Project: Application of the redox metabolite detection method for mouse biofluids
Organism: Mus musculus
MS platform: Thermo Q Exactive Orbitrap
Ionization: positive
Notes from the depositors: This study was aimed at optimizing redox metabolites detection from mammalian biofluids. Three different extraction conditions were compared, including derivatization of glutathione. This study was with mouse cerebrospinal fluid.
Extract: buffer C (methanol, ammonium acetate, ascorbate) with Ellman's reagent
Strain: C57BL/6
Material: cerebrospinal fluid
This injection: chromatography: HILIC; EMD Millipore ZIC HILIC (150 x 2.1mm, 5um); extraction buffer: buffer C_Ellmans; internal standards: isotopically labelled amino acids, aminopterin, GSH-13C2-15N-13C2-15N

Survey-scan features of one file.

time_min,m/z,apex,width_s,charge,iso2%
3.49,440.943,4.6e4,12,-,-
3.49,90.091,3.8e4,79,-,-
3.49,280.104,3.0e4,13,-,-
3.49,600.467,2.9e4,41,-,-
3.52,116.070,5.5e4,19,-,-
3.52,115.123,3.1e4,30,-,-
3.52,278.247,2.8e4,22,-,-
3.52,242.284,2.8e4,23,-,-
3.54,445.926,9.1e4,19,-,-
3.54,415.967,6.0e4,24,-,-
3.54,135.080,4.5e4,122,-,-
3.54,251.046,3.9e4,174,-,-
3.54,540.446,3.9e4,16,-,-
3.54,766.689,3.8e4,43,-,-
3.54,361.221,3.2e4,20,-,-
3.54,394.205,3.2e4,10,-,-
3.54,901.802,2.7e4,13,-,-
3.57,281.185,8.8e4,63,-,-
3.57,445.728,8.2e4,23,-,-
3.57,836.912,4.7e4,15,-,-
3.57,354.124,3.8e4,49,-,-
3.57,173.119,3.6e4,41,-,-
3.57,333.299,3.4e4,16,-,-
3.57,432.236,3.0e4,12,-,-
3.57,240.172,2.4e4,12,-,-
3.57,91.054,2.2e4,13,-,-
3.59,430.948,4.4e4,18,-,-
3.59,612.180,3.7e4,85,-,-
3.59,217.107,3.5e4,18,-,-
3.59,275.257,3.1e4,63,-,-
3.59,172.097,3.1e4,95,-,-
3.62,111.493,8.2e4,31,-,-
3.62,116.107,4.4e4,23,-,-
3.62,226.074,4.2e4,22,-,-
3.62,422.976,4.2e4,26,-,-
3.62,510.310,4.1e4,41,-,-
3.62,473.319,3.9e4,38,-,-
3.62,752.513,3.7e4,18,-,-
3.62,490.400,3.5e4,31,-,-
3.62,144.065,3.1e4,23,-,-
3.62,448.348,3.0e4,42,-,-
3.62,344.227,3.0e4,29,-,-
3.62,329.159,3.0e4,10,-,-
3.62,204.123,2.9e4,10,-,-
3.62,220.182,2.8e4,76,-,-
3.64,286.102,7.1e4,15,-,-
3.64,100.039,5.3e4,20,-,-
3.64,446.221,4.9e4,21,-,-
3.64,111.117,3.3e4,10,-,-
3.64,166.086,3.1e4,16,-,-
3.64,125.107,2.4e4,15,-,-
3.64,180.159,2.2e4,10,-,-
3.66,149.071,1.1e5,18,-,-
3.66,327.252,6.9e4,72,-,-
3.66,370.431,3.5e4,93,-,-
3.66,197.153,3.1e4,15,-,-
3.66,461.270,2.8e4,9,-,-
3.66,158.190,2.7e4,19,-,-
3.66,256.175,2.5e4,7,-,-
3.69,841.947,8.4e4,25,1,27
3.69,355.284,4.3e4,53,-,-
3.69,182.190,4.1e4,34,-,-
3.69,115.075,3.9e4,79,-,-
3.69,186.089,3.7e4,15,-,-
3.69,369.351,3.2e4,13,-,-
3.69,400.304,3.0e4,26,-,-
3.69,277.236,2.3e4,15,-,-
3.71,168.085,2.7e4,9,-,-
3.71,203.143,2.4e4,9,-,-
3.71,181.122,2.4e4,9,-,-
3.74,226.097,3.3e4,181,-,-
3.74,209.102,3.2e4,19,-,-
3.74,138.091,2.2e4,10,-,-
3.76,197.128,2.1e4,18,-,-
3.79,556.441,4.7e4,255,-,-
3.79,373.015,3.2e4,37,-,-
3.79,232.154,2.6e4,19,-,-
3.79,236.059,2.5e4,28,-,-
3.79,405.300,2.4e4,23,-,-
3.79,169.086,2.2e4,10,-,-
3.79,483.409,2.0e4,9,-,-
3.81,127.086,8.1e4,19,-,-
3.81,336.104,2.1e4,9,-,-
3.84,535.264,3.9e4,53,-,-
3.84,658.509,3.5e4,18,-,-
3.84,319.283,3.0e4,35,-,-
3.84,183.101,2.8e4,29,-,-
3.84,752.513,2.7e4,16,-,-
3.84,870.943,2.6e4,26,-,-
3.86,404.235,3.6e4,54,-,-
3.88,74.060,4.2e4,60,-,-
3.88,131.034,3.8e4,16,-,-
3.88,168.065,3.7e4,20,-,-
3.88,849.769,2.8e4,13,-,-
3.88,759.219,2.6e4,22,-,-
3.88,280.161,2.6e4,15,-,-
3.88,155.118,2.5e4,22,-,-
3.88,157.122,2.5e4,9,-,-
3.88,229.086,2.5e4,41,-,-
3.88,150.055,2.2e4,13,-,-
3.91,206.067,3.3e4,92,-,-
3.91,251.069,2.7e4,22,-,-
3.91,123.080,2.7e4,32,-,-
3.91,293.174,2.6e4,16,-,-
3.91,128.070,2.5e4,29,-,-
3.93,139.075,3.4e4,26,-,-
3.93,72.081,3.3e4,28,-,-
3.93,116.070,2.9e4,25,-,-
3.93,84.044,2.1e4,12,-,-
3.96,171.076,6.4e4,25,-,-
3.96,189.148,3.4e4,22,-,-
3.96,127.075,2.6e4,16,-,-
3.96,361.221,2.6e4,9,-,-
3.96,293.195,2.3e4,19,-,-
3.96,329.159,2.1e4,13,-,-
3.96,452.395,1.8e4,9,-,-
3.98,824.765,2.8e4,15,-,-
3.98,470.066,2.7e4,10,-,-
3.98,372.318,2.7e4,38,-,-
3.98,270.315,2.6e4,13,-,-
3.98,224.083,2.2e4,12,-,-
3.98,116.016,1.9e4,9,-,-
4.01,445.034,4.1e4,15,-,-
4.01,217.107,3.3e4,23,-,-
4.01,794.720,2.9e4,25,-,-
4.01,227.200,2.5e4,18,-,-
4.01,88.021,2.1e4,26,-,-
4.01,159.100,1.7e4,9,-,-
4.03,91.054,2.6e4,28,-,-
4.03,198.112,2.1e4,16,-,-
4.03,796.736,1.8e4,12,-,-
4.06,247.226,2.1e4,15,-,-
4.06,166.097,1.9e4,15,-,-
4.06,169.061,1.8e4,9,-,-
4.08,191.067,5.3e4,25,-,-
4.08,280.162,3.7e4,9,-,-
4.08,137.025,1.8e4,10,-,-
4.10,464.145,3.0e4,22,-,-
4.10,157.122,2.1e4,22,-,-
4.10,395.993,2.1e4,18,-,-
4.10,112.076,1.9e4,19,-,-
4.13,869.941,5.6e4,42,-,-
4.13,414.106,4.6e4,19,-,-
4.13,510.310,2.8e4,9,-,-
4.13,413.895,2.2e4,15,-,-
4.13,183.138,1.9e4,29,-,-
4.13,236.112,1.8e4,15,-,-
4.15,175.111,2.6e4,13,-,-
4.15,168.123,2.4e4,48,-,-
4.15,120.089,2.2e4,16,-,-
4.18,414.066,5.4e4,16,-,-
4.18,252.122,3.1e4,153,-,-
4.18,203.183,3.0e4,25,-,-
4.18,156.102,2.4e4,25,-,-
4.18,163.112,1.8e4,10,-,-
4.20,432.235,2.7e4,26,-,-
4.20,112.039,2.6e4,13,-,-
4.20,230.175,2.4e4,6,-,-
4.20,126.091,2.2e4,13,-,-
4.23,107.070,5.4e4,32,-,-
4.23,492.985,5.2e4,67,-,-
4.23,144.175,3.0e4,26,-,-
4.23,87.044,2.9e4,20,-,-
4.23,172.060,2.9e4,19,-,-
4.23,221.074,2.3e4,9,-,-
4.23,165.091,2.3e4,16,-,-
4.23,305.171,2.2e4,19,-,-
4.23,160.133,2.2e4,10,-,-
4.23,213.185,1.7e4,9,-,-
4.25,459.974,5.0e4,116,-,-
4.25,874.782,2.9e4,6,-,-
4.27,350.986,5.8e4,26,-,-
4.27,153.127,2.7e4,39,-,-
4.30,813.974,8.2e4,25,-,-
4.30,118.068,4.1e4,42,-,-
4.30,830.901,3.8e4,101,-,-
4.30,203.143,3.1e4,51,-,-
4.30,418.999,2.8e4,35,-,-
4.30,870.943,2.8e4,15,-,-
4.30,291.252,2.3e4,10,-,-
4.30,185.153,2.1e4,22,-,-
4.32,685.201,3.6e4,56,-,-
4.32,333.299,3.0e4,35,-,-
4.32,185.117,2.7e4,63,-,-
4.32,122.096,2.6e4,12,-,-
4.35,111.055,1.9e4,12,-,-
4.37,103.500,1.1e5,42,-,-
4.37,89.997,9.9e4,32,-,-
4.37,414.222,8.9e4,23,-,-
4.37,89.995,7.1e4,32,-,-
4.37,103.751,2.5e4,19,-,-
4.40,332.999,3.1e4,45,-,-
4.40,319.019,2.6e4,13,-,-
4.40,90.107,2.3e4,32,-,-
4.40,127.148,1.7e4,10,-,-
4.42,268.190,3.0e4,22,-,-
4.42,127.075,2.9e4,29,-,-
4.42,90.108,2.8e4,23,-,-
4.42,279.180,2.8e4,31,-,-
4.42,103.626,2.4e4,6,-,-
